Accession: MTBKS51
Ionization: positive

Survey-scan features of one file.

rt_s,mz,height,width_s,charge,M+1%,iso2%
999,625.620,3.3e1,5,-,-,-
999,772.578,3.2e1,4,-,-,-
999,648.606,1.1e2,5,-,-,-
999,701.558,9.7e1,4,-,-,-
999,382.319,4.6e1,3,-,-,-
999,750.503,4.4e1,4,-,-,-
999,611.619,4.1e1,3,-,-,-
999,527.517,4.0e1,6,-,-,-
1000,429.228,1.0e2,3,-,-,-
1000,451.378,9.3e1,4,-,-,-
1000,539.507,8.4e1,12,-,-,-
1000,635.608,7.3e1,5,-,-,-
1000,832.616,4.4e1,3,-,-,-
1000,409.345,3.7e1,8,-,-,-
1000,565.513,1.2e2,4,-,-,-
1000,481.416,1.1e2,8,-,-,-
1000,547.474,9.9e1,13,-,-,-
1000,397.327,8.6e1,17,-,-,-
1000,544.462,8.6e1,9,-,-,-
1000,540.423,8.0e1,6,-,-,-
1000,685.566,6.8e1,8,-,-,-
1000,677.615,6.5e1,6,-,-,-
1000,471.357,5.4e1,4,-,-,-
1000,686.509,5.0e1,4,-,-,-
1000,793.548,4.5e1,3,-,-,-
1001,530.430,1.1e2,2,-,-,-
1001,636.603,1.1e2,7,-,-,-
1001,537.487,1.1e2,4,-,-,-
1001,662.619,1.1e2,6,-,-,-
1001,751.470,1.0e2,7,-,-,-
1001,561.484,9.1e1,7,-,-,-
1001,553.533,8.1e1,5,-,-,-
1001,501.387,7.8e1,6,-,-,-
1001,682.588,6.4e1,4,-,-,-
1001,420.351,4.5e1,5,-,-,-
1001,710.612,4.3e1,4,-,-,-
1001,113.132,3.7e1,3,-,-,-
1001,596.577,1.2e2,5,-,-,-
1001,674.625,8.8e1,16,-,-,-
1001,671.552,8.7e1,9,-,-,-
1001,394.314,8.6e1,4,-,-,-
1001,783.547,8.3e1,4,-,-,-
1001,523.481,8.3e1,3,-,-,-
1001,664.649,6.7e1,3,-,-,-
1001,714.551,6.0e1,3,-,-,-
1001,541.530,4.5e1,4,-,-,-
1001,716.672,4.2e1,3,-,-,-
1001,229.142,3.9e1,4,-,-,-
1002,447.342,1.0e2,6,-,-,-
1002,415.284,9.2e1,4,-,-,-
1002,490.410,8.0e1,6,-,-,-
1002,582.470,6.5e1,8,-,-,-
1002,408.341,5.8e1,6,-,-,-
1002,460.357,4.8e1,7,-,-,-
1002,665.641,4.6e1,7,-,-,-
1002,763.501,4.1e1,10,-,-,-
1002,380.319,9.6e1,5,-,-,-
1002,517.430,8.5e1,9,-,-,-
1002,545.452,8.3e1,5,-,-,-
1002,514.419,6.5e1,7,-,-,-
1002,182.188,3.8e1,13,-,-,-
1003,531.414,1.2e2,4,-,-,-
1003,521.461,1.1e2,6,-,-,-
1003,533.351,6.3e1,6,-,-,-
1003,745.552,5.4e1,6,-,-,-
1003,610.590,1.1e2,4,-,-,-
1003,640.529,9.8e1,5,-,-,-
1003,660.611,9.0e1,7,-,-,-
1003,366.313,8.2e1,12,-,-,-
1003,533.458,7.7e1,6,-,-,-
1003,613.161,7.4e1,5,3,160,-
1003,541.425,7.1e1,12,-,-,-
1003,476.404,6.4e1,5,-,-,-
1003,381.305,6.0e1,5,-,-,-
1003,659.595,5.4e1,4,-,-,-
1003,832.604,4.2e1,4,-,-,-
1003,102.075,3.8e1,6,-,-,-
1004,574.505,1.3e2,12,-,-,-
1004,556.437,1.2e2,3,-,-,-
1004,662.624,1.1e2,9,-,-,-
1004,495.441,9.9e1,8,-,-,-
1004,624.615,9.7e1,7,-,-,-
1004,423.343,8.3e1,18,-,-,-
1004,377.296,6.0e1,4,-,-,-
1004,470.455,5.0e1,10,-,-,-
1004,624.173,4.5e1,9,-,-,-
1004,512.397,1.2e2,6,-,-,-
1004,521.455,1.1e2,5,-,-,-
1004,605.552,1.1e2,15,-,-,-
1004,443.325,8.3e1,17,-,-,-
1004,701.544,7.5e1,5,-,-,-
1004,688.648,6.0e1,7,-,-,-
1004,457.333,5.6e1,7,-,-,-
1004,702.664,5.5e1,6,-,-,-
1004,747.530,5.4e1,4,-,-,-
1004,444.340,5.0e1,8,-,-,-
1004,419.322,5.0e1,4,-,-,-
1005,492.428,9.3e1,9,-,-,-
1005,415.289,8.3e1,4,-,-,-
1005,658.613,7.5e1,8,-,-,-
1005,616.553,1.3e2,5,-,-,-
1005,581.551,1.2e2,8,-,-,-
1005,644.580,9.9e1,13,-,-,-
1005,464.402,9.2e1,8,-,-,-
1005,585.482,8.4e1,8,-,-,-
1005,488.399,5.9e1,3,-,-,-
1005,619.421,5.8e1,5,-,-,-
1005,514.515,4.1e1,5,-,-,-
1005,708.481,3.7e1,11,-,-,-
1005,383.315,3.4e1,5,-,-,-
1005,229.139,3.1e1,6,-,-,-
1006,560.496,1.2e2,13,-,-,-
1006,523.466,1.2e2,6,-,-,-
1006,551.510,1.1e2,11,-,-,-
1006,626.530,1.0e2,7,-,-,-
1006,493.424,9.4e1,11,-,-,-
1006,477.398,9.3e1,3,-,-,-
1006,475.376,8.5e1,12,-,-,-
1006,540.432,7.3e1,4,-,-,-
1006,429.302,6.7e1,11,-,-,-
1006,533.357,6.4e1,9,-,-,-
1006,555.428,6.4e1,5,-,-,-
1006,784.612,4.7e1,8,-,-,-
1006,804.571,4.6e1,4,-,-,-
1006,102.092,4.5e1,8,-,-,-
1006,417.297,4.4e1,5,-,-,-
1006,704.500,3.2e1,6,-,-,-
1006,591.534,1.1e2,4,-,-,-
1006,568.453,1.1e2,13,-,-,-
1006,527.419,1.0e2,10,-,-,-
1006,466.407,1.0e2,9,-,-,-
1006,423.338,8.0e1,3,-,-,-
1006,422.355,6.9e1,5,-,-,-
1006,718.687,5.1e1,9,-,-,-
1006,561.389,4.9e1,5,-,-,-
1006,382.319,4.1e1,6,-,-,-
1006,802.606,3.5e1,3,-,-,-
1007,521.465,1.0e2,5,-,-,-
1007,452.390,9.9e1,7,-,-,-
1007,533.449,9.6e1,4,-,-,-
1007,509.458,9.3e1,10,-,-,-
1007,453.390,7.6e1,12,-,-,-
1007,498.479,6.8e1,12,-,-,-
1007,569.563,5.5e1,5,-,-,-
1007,484.467,5.1e1,4,-,-,-
1007,182.188,3.6e1,9,-,-,-
1007,685.556,9.6e1,5,-,-,-
1007,504.429,8.3e1,15,-,-,-
1007,638.631,7.9e1,17,-,-,-
1007,511.479,7.8e1,20,-,-,-
1007,617.560,7.2e1,4,-,-,-
1007,486.383,6.7e1,7,-,-,-
1008,577.518,1.1e2,4,-,-,-
1008,530.433,9.9e1,4,-,-,-
1008,491.403,9.4e1,2,-,-,-
1008,676.643,8.6e1,10,-,-,-
1008,712.593,8.2e1,12,-,-,-
1008,652.638,6.6e1,6,-,-,-
1008,790.571,6.5e1,6,-,-,-
1008,474.373,6.1e1,6,-,-,-
1008,663.432,6.0e1,10,-,-,-
1008,772.566,4.6e1,9,-,-,-
1008,355.281,4.5e1,8,-,-,-
1008,195.118,3.6e1,6,-,-,-
1008,650.627,1.1e2,12,-,-,-
1008,609.584,9.7e1,7,-,-,-
1008,447.346,9.5e1,8,-,-,-
1008,366.308,9.3e1,4,-,-,-
1008,448.362,5.9e1,3,-,-,-
1008,527.524,3.4e1,10,-,-,-
1008,420.346,3.2e1,6,-,-,-
1009,549.485,1.3e2,11,-,-,-
1009,700.538,1.1e2,9,1,67,-
1009,581.557,1.0e2,13,-,-,-
1009,664.638,9.7e1,3,-,-,-
1009,559.461,9.6e1,12,-,-,-
1009,512.493,9.1e1,5,-,-,-
1009,623.589,9.1e1,3,-,-,-
1009,465.401,8.9e1,7,-,-,-
1009,852.215,8.3e1,7,1,55,-
1009,453.400,7.2e1,4,-,-,-
1009,217.103,7.1e1,19,-,-,-
1009,403.288,5.5e1,22,-,-,-
1009,496.387,5.3e1,5,-,-,-
1009,484.477,4.3e1,4,-,-,-
1009,864.229,3.7e1,4,-,-,-
1009,786.587,3.7e1,5,-,-,-
1009,870.679,3.2e1,6,-,-,-
1009,569.449,1.1e2,3,-,-,-
1009,519.437,9.9e1,14,-,-,-
1009,617.458,8.4e1,5,-,-,-
1009,851.220,8.3e1,6,-,-,-
1009,788.571,7.1e1,6,-,-,-
1009,436.367,6.9e1,12,-,-,-
1009,583.481,6.8e1,7,-,-,-
1009,488.385,6.3e1,9,-,-,-
1009,570.586,3.7e1,10,-,-,-
1010,648.605,1.3e2,8,-,-,-
1010,543.427,1.1e2,4,-,-,-
1010,518.445,1.0e2,14,-,-,-
